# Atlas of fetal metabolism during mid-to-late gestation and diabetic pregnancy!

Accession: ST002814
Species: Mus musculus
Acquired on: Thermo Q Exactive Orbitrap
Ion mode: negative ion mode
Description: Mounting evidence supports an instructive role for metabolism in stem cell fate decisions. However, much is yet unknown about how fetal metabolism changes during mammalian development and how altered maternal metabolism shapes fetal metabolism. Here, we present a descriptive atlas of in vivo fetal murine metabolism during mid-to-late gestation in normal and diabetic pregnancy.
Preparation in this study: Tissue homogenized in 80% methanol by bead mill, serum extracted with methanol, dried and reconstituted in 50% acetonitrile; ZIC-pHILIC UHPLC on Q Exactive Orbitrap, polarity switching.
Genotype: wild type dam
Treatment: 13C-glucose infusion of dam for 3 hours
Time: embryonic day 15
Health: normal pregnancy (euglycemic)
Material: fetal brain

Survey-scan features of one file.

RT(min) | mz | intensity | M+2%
7.49 | 173.9902 | 5.6e4 | -
7.54 | 375.0353 | 1.9e5 | -
7.54 | 378.0704 | 1.5e5 | -
7.54 | 365.1334 | 1.3e5 | -
7.54 | 253.0007 | 1.2e5 | -
7.54 | 154.0854 | 4.5e4 | -
7.54 | 321.0441 | 3.7e4 | -
7.54 | 163.0592 | 3.5e4 | -
7.59 | 471.1022 | 2.1e5 | -
7.59 | 401.0549 | 1.4e5 | -
7.59 | 219.0686 | 1.3e5 | -
7.59 | 220.0721 | 1.3e5 | -
7.59 | 221.0754 | 1.2e5 | -
7.59 | 182.9875 | 1.0e5 | -
7.59 | 254.6963 | 9.3e4 | -
7.59 | 321.1286 | 8.4e4 | -
7.59 | 196.0270 | 7.4e4 | -
7.59 | 394.0970 | 7.3e4 | -
7.59 | 411.0725 | 5.5e4 | -
7.59 | 412.0291 | 3.4e4 | -
7.59 | 93.0329 | 2.9e4 | -
7.64 | 306.1321 | 1.9e5 | -
7.64 | 382.5483 | 1.7e5 | -
7.64 | 766.1041 | 1.2e5 | -
7.64 | 278.0324 | 1.2e5 | -
7.64 | 481.0977 | 1.0e5 | -
7.64 | 393.0462 | 9.7e4 | -
7.64 | 306.2179 | 9.6e4 | -
7.64 | 369.0546 | 9.3e4 | -
7.64 | 339.0835 | 7.9e4 | -
7.64 | 462.0899 | 7.8e4 | -
7.64 | 145.0489 | 7.7e4 | -
7.64 | 193.0231 | 4.7e4 | -
7.64 | 191.0464 | 3.8e4 | -
7.64 | 238.1071 | 3.5e4 | -
7.69 | 323.0794 | 2.3e5 | -
7.69 | 337.0759 | 2.2e5 | -
7.69 | 264.1076 | 2.1e5 | -
7.69 | 166.0161 | 1.9e5 | -
7.69 | 613.1569 | 1.8e5 | -
7.69 | 272.0874 | 1.7e5 | -
7.69 | 328.0567 | 1.5e5 | -
7.69 | 614.1552 | 1.4e5 | -
7.69 | 151.0602 | 9.5e4 | -
7.69 | 130.9988 | 7.8e4 | -
7.69 | 225.0978 | 7.7e4 | -
7.69 | 353.0704 | 7.2e4 | -
7.69 | 76.5188 | 7.0e4 | -
7.69 | 168.0227 | 6.6e4 | -
7.69 | 135.5390 | 6.0e4 | -
7.69 | 380.0812 | 4.8e4 | -
7.69 | 305.0434 | 4.0e4 | -
7.69 | 222.0789 | 3.8e4 | -
7.69 | 163.0233 | 3.7e4 | -
7.69 | 384.0480 | 2.9e4 | -
7.74 | 146.0371 | 2.1e5 | -
7.74 | 313.1267 | 2.0e5 | -
7.74 | 324.0829 | 1.9e5 | -
7.74 | 340.0772 | 1.9e5 | -
7.74 | 521.1291 | 1.8e5 | -
7.74 | 444.1694 | 1.5e5 | -
7.74 | 291.0756 | 1.4e5 | -
7.74 | 281.0437 | 1.2e5 | -
7.74 | 263.0079 | 1.2e5 | -
7.74 | 328.1262 | 1.0e5 | -
7.74 | 96.9770 | 9.0e4 | -
7.74 | 339.0618 | 8.3e4 | -
7.74 | 153.5310 | 7.3e4 | -
7.74 | 129.5390 | 7.0e4 | -
7.74 | 276.1088 | 5.8e4 | -
7.74 | 144.0648 | 5.6e4 | -
7.74 | 143.0443 | 5.5e4 | -
7.74 | 140.0699 | 4.5e4 | -
7.74 | 143.0698 | 3.5e4 | -
7.79 | 147.0409 | 1.9e5 | -
7.79 | 145.9961 | 1.7e5 | -
7.79 | 320.0605 | 1.4e5 | -
7.79 | 469.1235 | 1.2e5 | -
7.79 | 214.0119 | 8.1e4 | -
7.79 | 192.0684 | 7.2e4 | -
7.79 | 358.0889 | 6.3e4 | -
7.79 | 292.0662 | 6.3e4 | -
7.79 | 321.0641 | 5.6e4 | -
7.79 | 294.0741 | 5.5e4 | -
7.79 | 102.0430 | 5.4e4 | -
7.79 | 99.0434 | 4.9e4 | -
7.79 | 299.0227 | 3.9e4 | -
7.79 | 357.1319 | 3.6e4 | -
7.84 | 146.0195 | 1.8e5 | -
7.84 | 244.0173 | 1.8e5 | -
7.84 | 148.0583 | 1.4e5 | -
7.84 | 172.9566 | 1.3e5 | -
7.84 | 148.0984 | 1.3e5 | -
7.84 | 147.0950 | 1.2e5 | -
7.84 | 152.0003 | 1.1e5 | -
7.84 | 361.0996 | 1.0e5 | -
7.84 | 146.0353 | 1.0e5 | -
7.84 | 271.0590 | 9.5e4 | -
7.84 | 147.0531 | 8.5e4 | -
7.84 | 295.1038 | 8.4e4 | -
7.84 | 169.0293 | 8.1e4 | -
7.84 | 148.0259 | 7.6e4 | -
7.84 | 204.0498 | 6.9e4 | -
7.84 | 96.9555 | 6.5e4 | -
7.84 | 151.0110 | 6.2e4 | -
7.84 | 244.0047 | 6.2e4 | -
7.84 | 294.1006 | 5.9e4 | -
7.84 | 147.0225 | 5.6e4 | -
7.84 | 637.1892 | 5.0e4 | -
7.84 | 454.1239 | 4.9e4 | -
7.84 | 672.2048 | 4.2e4 | -
7.84 | 236.0291 | 4.0e4 | -
7.84 | 243.0735 | 3.4e4 | -
7.89 | 168.0262 | 2.2e5 | -
7.89 | 98.9721 | 1.6e5 | -
7.89 | 247.0920 | 1.6e5 | -
7.89 | 105.0643 | 1.6e5 | -
7.89 | 96.9432 | 1.3e5 | -
7.89 | 96.9708 | 1.3e5 | -
7.89 | 96.9933 | 1.2e5 | -
7.89 | 242.0782 | 1.1e5 | -
7.89 | 476.1623 | 1.1e5 | -
7.89 | 478.1689 | 1.1e5 | -
7.89 | 660.2308 | 9.1e4 | -
7.89 | 661.2346 | 9.1e4 | -
7.89 | 477.1652 | 8.5e4 | -
7.89 | 695.2398 | 8.5e4 | -
7.89 | 293.0978 | 8.2e4 | -
7.89 | 214.0807 | 7.2e4 | -
7.89 | 512.1745 | 7.0e4 | -
7.89 | 250.0918 | 6.8e4 | -
7.89 | 544.1646 | 6.1e4 | -
7.89 | 315.0791 | 5.1e4 | -
7.89 | 102.0656 | 5.1e4 | -
7.89 | 304.1136 | 4.4e4 | -
7.89 | 138.9784 | 4.0e4 | -
7.89 | 185.0552 | 3.8e4 | -
7.89 | 316.0825 | 3.2e4 | -
7.89 | 673.2057 | 3.0e4 | -
7.94 | 244.0445 | 1.8e5 | -
7.94 | 96.9582 | 1.8e5 | -
7.94 | 244.0679 | 1.8e5 | -
7.94 | 548.1877 | 1.6e5 | -
7.94 | 146.0327 | 1.6e5 | -
7.94 | 294.0497 | 1.6e5 | -
7.94 | 226.0469 | 1.6e5 | -
7.94 | 96.9712 | 1.4e5 | -
7.94 | 154.0254 | 1.3e5 | -
7.94 | 245.0550 | 9.9e4 | -
7.94 | 662.2373 | 8.9e4 | -
7.94 | 659.2275 | 8.4e4 | -
7.94 | 180.9505 | 8.2e4 | -
7.94 | 170.0326 | 8.0e4 | -
7.94 | 148.0636 | 7.5e4 | -
7.94 | 243.9539 | 7.2e4 | -
7.94 | 351.0920 | 6.9e4 | -
7.94 | 244.0328 | 6.8e4 | -
7.94 | 96.9618 | 6.3e4 | -
7.94 | 96.9722 | 5.8e4 | -
7.94 | 337.1265 | 5.6e4 | -
7.94 | 167.0333 | 5.6e4 | -
7.94 | 96.9807 | 5.3e4 | -
7.94 | 209.0680 | 5.2e4 | -
7.94 | 423.0277 | 4.9e4 | -
7.94 | 317.0860 | 4.5e4 | -
7.94 | 266.0398 | 4.4e4 | -
7.94 | 84.0438 | 3.5e4 | -
7.94 | 449.1046 | 3.4e4 | -
7.99 | 146.0231 | 2.3e5 | -
7.99 | 343.0890 | 1.1e5 | -
7.99 | 96.9421 | 7.0e4 | -
7.99 | 217.0814 | 5.0e4 | -
7.99 | 213.0151 | 4.4e4 | -
7.99 | 132.0556 | 3.5e4 | -
7.99 | 218.0290 | 3.0e4 | -
7.99 | 238.1070 | 2.8e4 | -
8.04 | 174.0266 | 1.5e5 | -
8.04 | 272.0527 | 1.5e5 | -
8.04 | 343.1253 | 1.1e5 | -
8.04 | 71.0122 | 1.1e5 | -
8.04 | 132.0112 | 1.0e5 | -
8.04 | 182.9373 | 8.7e4 | -
8.04 | 357.1526 | 7.9e4 | -
8.04 | 182.9539 | 7.4e4 | -
8.04 | 382.0985 | 5.2e4 | -
8.04 | 267.0716 | 4.7e4 | -
8.04 | 94.9900 | 3.6e4 | -
8.04 | 157.0599 | 2.6e4 | -
8.04 | 117.0539 | 2.0e4 | -
8.09 | 315.0942 | 2.1e5 | 21
8.09 | 131.0525 | 1.5e5 | -
8.09 | 142.0492 | 7.4e4 | -
8.09 | 131.9877 | 5.7e4 | -
8.09 | 133.0257 | 5.1e4 | -
8.09 | 308.0612 | 4.2e4 | -
8.09 | 86.0231 | 3.2e4 | -
8.09 | 100.0387 | 3.1e4 | -
8.09 | 321.0857 | 2.6e4 | -
8.09 | 114.9563 | 1.9e4 | -
8.14 | 174.0514 | 1.7e5 | -
8.14 | 196.0208 | 1.3e5 | -
8.14 | 397.1277 | 1.0e5 | -
8.14 | 283.0967 | 9.0e4 | -
8.14 | 148.0422 | 6.4e4 | -
8.14 | 183.0278 | 6.1e4 | -
8.14 | 243.0971 | 5.8e4 | -
8.14 | 329.0588 | 5.6e4 | -
8.14 | 236.0761 | 5.3e4 | -
8.14 | 374.0838 | 3.9e4 | -
8.14 | 269.0877 | 3.4e4 | -
8.14 | 385.1266 | 3.1e4 | -
8.14 | 116.0448 | 2.9e4 | -
8.14 | 343.0740 | 2.5e4 | -
8.20 | 131.0332 | 1.0e5 | -
8.20 | 154.0105 | 6.2e4 | -
8.20 | 529.1175 | 5.6e4 | -
8.20 | 304.0769 | 5.1e4 | -
8.20 | 670.1629 | 3.9e4 | -
8.20 | 190.9874 | 3.9e4 | -
8.20 | 392.0941 | 2.5e4 | -
8.20 | 224.0813 | 2.4e4 | -
8.25 | 354.0705 | 1.3e5 | -
8.25 | 305.0458 | 1.2e5 | -
8.25 | 162.0390 | 1.1e5 | -
8.25 | 306.0498 | 9.7e4 | -
8.25 | 182.9538 | 8.6e4 | -
8.25 | 171.0284 | 7.9e4 | -
8.25 | 159.0280 | 7.2e4 | -
8.25 | 318.0579 | 6.9e4 | -
8.25 | 549.0975 | 6.9e4 | -
8.25 | 191.0466 | 6.3e4 | -
8.25 | 319.0613 | 3.8e4 | -
8.25 | 368.0344 | 3.6e4 | -
8.25 | 357.0805 | 3.6e4 | -
8.25 | 268.0847 | 3.1e4 | -
8.25 | 209.0617 | 2.6e4 | -
8.25 | 166.0208 | 2.3e4 | -
8.25 | 208.0449 | 2.2e4 | -
8.25 | 134.9594 | 2.0e4 | -
8.30 | 428.0246 | 2.2e5 | -
8.30 | 274.1032 | 1.0e5 | -
8.30 | 307.0525 | 1.0e5 | -
8.30 | 192.9865 | 9.6e4 | -
8.30 | 558.0610 | 8.6e4 | -
8.30 | 478.0876 | 7.4e4 | -
8.30 | 190.9901 | 6.6e4 | -
8.30 | 341.1070 | 6.3e4 | -
8.30 | 260.0220 | 5.6e4 | -
8.30 | 194.0109 | 5.4e4 | -
8.30 | 191.0091 | 4.8e4 | -
8.30 | 147.0082 | 4.7e4 | -
8.30 | 304.0596 | 4.4e4 | -
8.30 | 190.9481 | 3.9e4 | -
8.30 | 391.0305 | 3.5e4 | -
8.30 | 129.0013 | 3.2e4 | -
8.30 | 154.0854 | 3.1e4 | -
8.30 | 296.0195 | 3.0e4 | -
8.30 | 468.1267 | 2.9e4 | -
8.30 | 144.0284 | 2.8e4 | -
8.30 | 176.0192 | 2.5e4 | -
8.30 | 131.0224 | 2.4e4 | -
8.35 | 427.0511 | 9.3e4 | -
8.35 | 409.0408 | 9.1e4 | -
8.35 | 203.0657 | 8.9e4 | -
8.35 | 224.0218 | 7.9e4 | -
8.35 | 248.9823 | 7.2e4 | -
8.35 | 404.0218 | 4.3e4 | -
8.35 | 402.9845 | 3.4e4 | -
8.35 | 162.0213 | 2.3e4 | -
8.40 | 150.9926 | 2.3e5 | -
8.40 | 393.0925 | 1.2e5 | -
8.40 | 229.0816 | 1.2e5 | -
8.40 | 385.0493 | 1.2e5 | -
8.40 | 698.1324 | 6.4e4 | -
8.40 | 337.0396 | 4.8e4 | -
8.40 | 355.0503 | 4.1e4 | -
8.40 | 182.9287 | 3.9e4 | -
8.40 | 160.0232 | 3.8e4 | -
8.40 | 144.0046 | 3.2e4 | -
8.40 | 294.9919 | 3.0e4 | -
8.40 | 425.0358 | 3.0e4 | -
8.40 | 312.0060 | 1.8e4 | -
8.46 | 119.0242 | 2.4e5 | -
8.46 | 258.0371 | 2.3e5 | -
8.46 | 209.9953 | 1.5e5 | -
8.46 | 210.0166 | 1.2e5 | -
8.46 | 443.0440 | 1.2e5 | -
8.46 | 362.0297 | 1.1e5 | -
8.46 | 210.0187 | 9.9e4 | -
8.46 | 517.1094 | 7.2e4 | -
8.46 | 313.0023 | 6.1e4 | -
8.46 | 604.1268 | 5.6e4 | -
8.46 | 421.1140 | 5.2e4 | -
8.46 | 654.0793 | 5.0e4 | -
8.46 | 302.9946 | 4.9e4 | -
8.46 | 400.0536 | 4.8e4 | -
8.46 | 288.0043 | 4.4e4 | -
8.46 | 191.9958 | 4.2e4 | -
8.46 | 390.9794 | 2.9e4 | -
8.46 | 417.0500 | 2.7e4 | -
8.46 | 364.9830 | 2.1e4 | -
8.51 | 817.1066 | 2.2e5 | -
8.51 | 611.0874 | 2.1e5 | -
8.51 | 379.0264 | 2.0e5 | -
8.51 | 211.0240 | 1.9e5 | -
8.51 | 171.0394 | 1.6e5 | -
8.51 | 637.0550 | 1.4e5 | -
8.51 | 189.0500 | 8.4e4 | -
8.51 | 319.0419 | 7.6e4 | -
8.51 | 289.9933 | 5.8e4 | -
8.51 | 305.5419 | 5.2e4 | -
8.51 | 839.0883 | 4.4e4 | -
8.51 | 253.0121 | 4.0e4 | -
8.51 | 102.9685 | 3.0e4 | -
8.51 | 91.0295 | 2.7e4 | -
8.51 | 279.0342 | 2.5e4 | -
8.51 | 74.9922 | 2.3e4 | -
8.56 | 613.1365 | 2.2e5 | 10
8.56 | 562.0804 | 2.0e5 | -
8.56 | 253.0486 | 1.8e5 | -
8.56 | 120.0276 | 1.5e5 | -
8.56 | 166.0128 | 1.3e5 | -
8.56 | 182.9905 | 1.1e5 | -
8.56 | 171.9990 | 9.6e4 | -
8.56 | 202.0705 | 6.5e4 | -
8.56 | 364.0257 | 6.5e4 | -
8.56 | 628.0534 | 5.9e4 | -
8.56 | 360.0145 | 5.8e4 | -
8.56 | 606.2342 | 4.7e4 | -
8.56 | 122.0230 | 4.3e4 | -
8.56 | 290.9663 | 4.1e4 | -
8.56 | 286.0320 | 3.8e4 | -
8.56 | 210.1097 | 3.3e4 | -
8.56 | 317.0263 | 3.0e4 | -
8.56 | 111.0182 | 3.0e4 | -
8.56 | 248.0672 | 2.8e4 | -
8.56 | 88.0023 | 2.0e4 | -
8.56 | 185.0800 | 1.8e4 | -
8.56 | 100.0209 | 1.5e4 | -
8.61 | 139.9899 | 1.8e5 | -
8.61 | 243.0260 | 1.7e5 | -
8.61 | 373.0274 | 8.6e4 | -
8.61 | 73.0279 | 8.4e4 | -
8.61 | 150.0382 | 7.7e4 | -
8.61 | 465.9990 | 7.7e4 | -
8.61 | 312.0240 | 5.9e4 | -
8.61 | 429.0299 | 5.1e4 | -
8.61 | 514.0462 | 4.8e4 | -
8.61 | 131.0243 | 3.6e4 | -
8.61 | 212.5058 | 3.3e4 | -
8.61 | 339.0553 | 2.8e4 | -
8.61 | 448.0021 | 2.5e4 | -
8.61 | 135.0227 | 2.0e4 | -
8.61 | 447.9884 | 1.8e4 | -
8.67 | 398.1281 | 1.4e5 | -
8.67 | 633.0825 | 1.1e5 | -
8.67 | 774.1010 | 9.3e4 | -
8.67 | 182.9544 | 8.9e4 | -
8.67 | 323.0760 | 8.7e4 | -
8.67 | 915.1191 | 7.2e4 | -
8.67 | 567.0378 | 6.1e4 | -
8.67 | 708.0566 | 4.4e4 | -
8.67 | 78.9651 | 4.0e4 | -
8.67 | 888.1093 | 3.8e4 | -
8.67 | 430.0328 | 2.6e4 | -
8.67 | 330.0691 | 2.6e4 | -
8.67 | 247.0639 | 2.4e4 | -
8.67 | 166.0645 | 2.1e4 | -
8.72 | 141.0071 | 1.7e5 | -
8.72 | 233.0764 | 1.5e5 | -
8.72 | 260.0874 | 9.3e4 | -
8.72 | 180.0027 | 8.3e4 | -
8.72 | 240.0168 | 5.2e4 | -
8.72 | 467.0885 | 5.1e4 | -
8.72 | 147.0096 | 3.8e4 | -
8.72 | 317.1447 | 3.3e4 | -
8.72 | 539.1465 | 2.9e4 | -
8.72 | 332.0373 | 2.8e4 | -
8.72 | 464.0944 | 2.7e4 | -
8.72 | 307.1495 | 2.1e4 | -
8.72 | 269.2110 | 1.7e4 | -
8.72 | 166.0424 | 1.4e4 | -
8.77 | 139.9665 | 2.4e5 | -
8.77 | 563.0658 | 2.3e5 | -
8.77 | 161.9920 | 2.3e5 | -
8.77 | 845.1034 | 2.1e5 | -
8.77 | 167.9955 | 1.4e5 | -
8.77 | 140.0326 | 1.3e5 | -
8.77 | 340.9956 | 1.3e5 | -
8.77 | 986.1215 | 1.0e5 | -
8.77 | 585.0490 | 9.7e4 | -
8.77 | 190.0340 | 8.9e4 | -
8.77 | 295.0797 | 7.3e4 | -
8.77 | 447.0933 | 6.8e4 | -
8.77 | 223.9925 | 6.5e4 | -
8.77 | 726.0669 | 6.4e4 | -
8.77 | 201.0501 | 6.0e4 | -
8.77 | 195.9677 | 4.5e4 | -
8.77 | 179.9899 | 4.4e4 | -
8.77 | 172.0235 | 3.7e4 | -
